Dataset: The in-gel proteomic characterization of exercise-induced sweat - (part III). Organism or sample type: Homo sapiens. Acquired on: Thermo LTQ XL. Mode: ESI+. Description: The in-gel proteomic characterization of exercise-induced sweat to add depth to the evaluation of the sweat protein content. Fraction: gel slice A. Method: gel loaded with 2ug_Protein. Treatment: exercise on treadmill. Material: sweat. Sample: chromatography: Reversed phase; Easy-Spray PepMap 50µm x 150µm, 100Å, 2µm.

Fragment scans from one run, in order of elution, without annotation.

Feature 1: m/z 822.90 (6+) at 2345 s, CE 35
604.22, 6;
746.03, 23;
760.26, 6;
777.26, 6;
787.37, 5;
794.37, 8;
804.42, 56;
805.53, 25;
810.59, 7;
932.30, 100

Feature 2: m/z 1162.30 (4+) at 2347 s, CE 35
989.77, 47;
1109.74, 53;
1146.60, 89;
1214.37, 65;
1252.40, 80;
1299.82, 47;
1353.17, 58;
1386.80, 94;
1479.33, 41;
1728.00, 100

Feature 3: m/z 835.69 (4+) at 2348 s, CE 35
758.49, 66;
765.60, 22;
803.89, 21;
817.17, 23;
818.18, 25;
822.57, 100;
855.77, 26;
1009.50, 56;
1077.78, 27;
1291.92, 30

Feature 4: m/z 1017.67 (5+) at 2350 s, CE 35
927.95, 13;
932.33, 12;
959.67, 9;
970.32, 24;
976.44, 17;
984.75, 13;
985.51, 100;
999.28, 21;
1130.42, 9;
1293.31, 32

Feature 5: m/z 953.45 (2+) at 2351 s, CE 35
852.48, 100;
903.42, 19;
920.62, 6;
921.38, 4;
934.77, 6;
935.60, 4;
1133.33, 7;
1138.06, 12;
1203.93, 18;
1204.69, 23

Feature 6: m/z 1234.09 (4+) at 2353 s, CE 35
1080.49, 42;
1180.92, 43;
1190.64, 45;
1280.54, 75;
1309.32, 69;
1347.07, 66;
1347.89, 100;
1370.99, 77;
1448.21, 75;
1481.92, 49

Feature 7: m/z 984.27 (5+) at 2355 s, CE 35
928.09, 20;
932.39, 87;
967.81, 19;
1013.46, 17;
1080.50, 34;
1113.37, 23;
1193.62, 16;
1236.93, 13;
1242.81, 100;
1243.52, 12

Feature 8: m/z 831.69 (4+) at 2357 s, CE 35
596.66, 24;
758.50, 42;
773.24, 47;
816.55, 28;
818.75, 100;
1001.90, 100;
1058.10, 25;
1058.87, 34;
1069.28, 26;
1108.80, 22

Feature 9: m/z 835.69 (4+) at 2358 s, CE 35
758.57, 67;
759.56, 45;
765.61, 80;
780.03, 30;
803.38, 53;
817.92, 35;
822.46, 100;
1008.93, 74;
1009.78, 37;
1290.99, 28

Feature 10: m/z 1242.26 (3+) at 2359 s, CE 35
1150.06, 44;
1204.61, 39;
1206.62, 55;
1419.06, 48;
1462.91, 81;
1519.40, 40;
1520.14, 75;
1576.16, 46;
1619.69, 100;
1620.36, 52

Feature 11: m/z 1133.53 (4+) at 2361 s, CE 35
1080.91, 36;
1105.73, 25;
1113.71, 76;
1237.35, 25;
1314.98, 32;
1348.29, 80;
1440.39, 75;
1441.20, 100;
1669.66, 48;
1670.62, 61

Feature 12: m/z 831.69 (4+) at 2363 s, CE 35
758.51, 47;
773.34, 56;
816.55, 37;
818.04, 25;
818.77, 100;
1001.67, 71;
1002.36, 47;
1058.17, 36;
1058.87, 27;
1069.29, 26
